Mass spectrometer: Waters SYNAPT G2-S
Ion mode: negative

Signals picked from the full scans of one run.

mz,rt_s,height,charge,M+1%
212.001,423,2.9e2,-,-
277.141,428,1.3e3,-,-
539.276,428,1.1e3,1,30
433.237,428,1.1e3,-,-
410.193,428,6.5e2,-,-
503.313,428,5.2e2,-,-
501.262,428,4.6e2,-,-
431.258,428,4.5e2,-,-
323.144,431,1.3e3,-,-
195.138,431,9.4e2,-,-
369.223,431,9.1e2,-,-
469.237,431,6.5e2,-,-
479.258,431,4.3e2,-,-
339.213,431,3.6e2,-,-
543.267,431,3.3e2,-,-
486.233,431,2.9e2,-,-
445.236,435,1.2e3,1,27
563.237,435,1.1e3,-,-
489.204,435,1.1e3,-,-
351.159,435,4.9e2,-,-
154.947,435,2.9e2,-,-
467.221,440,9.1e2,-,-
457.239,440,8.3e2,-,-
469.273,440,6.8e2,-,-
459.251,440,6.6e2,-,-
317.094,440,5.4e2,-,-
225.058,440,4.6e2,-,-
347.181,440,4.4e2,-,-
307.151,443,5.3e2,-,-
433.275,443,5.0e2,-,-
457.274,443,4.3e2,-,-
471.253,448,1.1e3,-,-
359.203,448,3.0e2,-,-
445.278,448,2.9e2,-,-
209.154,451,1.0e3,-,-
275.123,451,8.2e2,-,-
371.203,451,4.8e2,-,-
459.290,451,3.0e2,-,-
289.882,451,2.5e2,-,-
516.281,451,2.0e2,-,-
